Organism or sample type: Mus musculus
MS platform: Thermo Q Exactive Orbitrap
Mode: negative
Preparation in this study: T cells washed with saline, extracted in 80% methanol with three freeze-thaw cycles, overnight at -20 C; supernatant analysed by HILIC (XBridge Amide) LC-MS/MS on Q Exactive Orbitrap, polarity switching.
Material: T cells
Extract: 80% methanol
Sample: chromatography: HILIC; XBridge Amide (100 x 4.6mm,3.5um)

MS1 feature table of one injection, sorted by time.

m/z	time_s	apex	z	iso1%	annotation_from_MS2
219.006	244	1.1e6	1	10
203.033	244	1.0e6	-	-
122.033	246	1.3e7	1	3
148.044	246	1.5e6	-	-
115.004	246	6.1e5	-	-
145.098	249	1.3e6	-	-	C6H13N2O2-
121.169	249	7.3e5	1	9
121.029	251	1.6e8	-	-
116.072	251	2.3e7	-	-
131.071	251	9.6e6	-	-	C6H11O3-
77.040	251	1.7e6	-	-
123.034	251	6.6e5	-	-
130.082	251	6.3e5	-	-
60.017	252	2.2e6	-	-
121.034	252	1.2e6	-	-
129.019	256	1.7e6	-	-
121.033	256	1.1e6	-	-
130.091	256	5.4e5	-	-
89.025	257	4.4e7	-	-
129.019	261	1.8e6	1	7
265.048	261	5.4e5	1	16
89.025	262	3.8e7	-	-
130.083	264	5.8e5	-	-
75.009	266	9.4e5	-	-
89.025	273	4.0e7	-	-
121.025	276	9.9e5	-	-
130.083	276	5.7e5	-	-
129.019	278	1.8e6	-	-
111.020	278	1.3e6	-	-
88.041	278	1.2e6	-	-
145.051	278	7.2e5	-	-
65.014	279	1.2e6	-	-
89.025	286	3.6e7	-	-
89.025	291	3.3e7	-	-
121.026	291	5.5e5	-	-
61.018	296	1.2e6	-	-
88.041	300	1.3e6	-	-
89.025	303	3.4e7	-	-
75.009	303	9.2e5	-	-
111.020	305	1.5e6	-	-
89.025	321	3.4e7	-	-
102.020	321	8.9e5	-	-	C3H4NO3-
61.018	323	1.0e6	-	-
75.009	323	9.3e5	1	3
148.062	323	7.9e5	1	8	C5H10NO4-
102.020	328	8.3e5	-	-
141.017	332	5.4e6	-	-
87.009	332	2.2e6	1	3
65.014	332	1.4e6	-	-
88.041	338	1.2e6	-	-	C3H6NO2-
156.991	340	6.9e6	1	4
141.017	340	6.2e6	-	-
130.082	340	5.6e5	-	-
75.009	343	9.2e5	1	2
88.041	349	1.3e6	-	-	C3H6NO2-
119.035	352	1.0e7	-	-
117.056	352	2.0e6	-	-
130.082	352	5.7e5	-	-
89.025	357	3.6e7	-	-
89.025	360	3.8e7	-	-
116.072	365	2.3e7	-	-
148.044	365	1.4e6	-	-
130.083	365	6.1e5	-	-
89.025	367	3.9e7	-	-
88.041	367	1.3e6	-	-
141.017	369	6.7e6	1	4
134.895	369	1.1e6	-	-
197.808	370	4.0e6	-	-
195.811	370	3.4e6	-	-
199.805	370	1.8e6	-	-
111.020	372	1.2e6	-	-	C4H3N2O2-
88.041	372	1.2e6	-	-
89.025	374	3.9e7	-	-
108.902	374	7.8e5	-	-
75.009	376	9.8e5	-	-
160.842	377	7.1e5	-	-
162.839	377	6.4e5	-	-
117.019	384	8.7e5	-	-	C4H5O4-
89.025	386	4.4e7	-	-
72.943	386	1.1e6	-	-
94.991	387	1.9e6	-	-
72.943	394	2.0e6	-	-
89.970	396	1.2e6	-	-
70.946	398	3.8e6	-	-
117.019	398	1.9e6	-	-
75.009	398	1.2e6	-	-
87.973	403	2.4e6	-	-
94.991	404	3.4e6	-	-
94.991	413	3.7e6	-	-
87.973	413	2.9e6	-	-
125.946	413	7.4e5	-	-
106.923	413	5.1e5	-	-
70.946	415	5.2e6	-	-
140.976	415	4.0e6	-	-
142.973	415	3.8e6	-	-
72.943	415	3.7e6	-	-
195.976	415	3.2e6	-	-
193.979	415	2.4e6	-	-
89.970	415	2.1e6	-	-
96.987	415	1.6e6	-	-
197.973	415	1.5e6	-	-
144.970	415	1.3e6	-	-
133.051	415	1.1e6	-	-
75.009	415	1.1e6	-	-
123.949	415	8.0e5	-	-
329.483	415	7.5e5	-	-
74.940	415	6.2e5	-	-
108.920	415	6.0e5	-	-
301.983	415	6.0e5	-	-
330.481	415	5.9e5	-	-
248.979	415	5.9e5	-	-
328.484	415	5.4e5	-	-
303.980	415	5.2e5	-	-
117.019	416	4.5e6	1	3
164.012	416	3.9e6	1	4
125.001	416	3.8e6	-	-
165.056	416	2.4e6	1	9
172.098	416	1.5e6	1	9
105.019	416	7.8e5	-	-	C3H5O4-
89.025	418	5.6e7	-	-
149.028	418	3.8e6	1	5
129.039	418	3.4e6	-	-
131.035	418	1.5e6	1	6
110.899	418	9.2e5	-	-
142.051	420	1.9e6	1	6
158.082	421	4.7e6	1	6
116.035	421	1.6e6	-	-
102.020	421	1.6e6	-	-	C3H4NO3-
144.067	421	1.6e6	-	-	C6H10NO3-
75.009	421	1.5e6	-	-
108.902	421	1.3e6	-	-
133.051	421	1.2e6	1	6
115.040	421	1.1e6	1	4	C5H7O3-
92.928	421	5.2e5	-	-
119.035	423	7.4e6	-	-
221.012	425	1.1e6	-	-
89.025	426	5.4e8	1	0
125.001	428	2.2e7	1	2
90.028	428	1.9e7	1	1
179.056	428	6.6e6	1	7
89.113	428	3.1e6	-	-
89.027	428	3.0e6	1	5
88.936	428	1.5e6	-	-
87.009	428	1.4e6	-	-
88.937	428	1.2e6	-	-
162.957	428	1.1e6	-	-
89.020	428	1.1e6	-	-
89.003	428	1.1e6	-	-
217.012	428	8.0e5	-	-
89.015	428	7.8e5	-	-
146.983	428	7.4e5	-	-
89.034	428	7.0e5	-	-
201.038	428	6.8e5	-	-
89.019	428	6.6e5	-	-
293.033	428	5.0e5	-	-
187.042	430	1.8e7	1	6
89.028	430	2.9e6	1	5
89.047	430	1.5e6	-	-
89.029	430	1.1e6	1	14
89.029	430	9.4e5	-	-
171.027	430	8.4e5	-	-
89.025	431	5.1e8	1	0
186.045	431	4.4e6	1	8
187.001	431	8.9e5	1	6
130.059	431	8.1e5	1	13
197.808	431	7.9e5	-	-
195.811	431	7.5e5	-	-
134.895	433	2.1e6	-	-
130.051	433	2.1e6	1	6
89.048	433	6.8e5	-	-
136.892	433	5.3e5	-	-
165.019	435	2.2e6	1	8
218.103	436	2.6e6	1	9	pantothenic acid, C9H17NO5 [M-H]-
254.080	436	1.3e6	1	11
121.029	438	6.8e6	-	-
146.046	445	6.4e5	-	-
132.946	448	8.1e5	-	-
160.061	448	6.4e5	-	-
87.009	455	1.2e6	-	-
92.035	455	5.2e5	-	-
117.019	457	2.1e6	-	-
111.020	457	1.1e6	-	-	C4H3N2O2-
130.051	457	8.3e5	-	-
89.025	458	8.9e7	1	0
125.001	458	1.7e6	-	-
94.991	460	1.8e6	-	-
141.017	463	6.4e6	-	-
75.009	463	2.1e6	-	-
146.046	468	4.4e6	1	5
94.991	468	1.7e6	-	-
128.041	468	5.6e5	-	-
128.035	470	9.2e7	1	6
122.025	470	2.1e6	-	-	C6H4NO2-
171.066	470	1.7e6	-	-
164.012	470	1.2e6	-	-
257.078	470	1.1e6	-	-	C10H13N2O6-
89.022	470	5.6e5	-	-
89.025	472	8.6e7	1	0
187.098	473	1.0e6	-	-
130.051	477	6.7e5	-	-
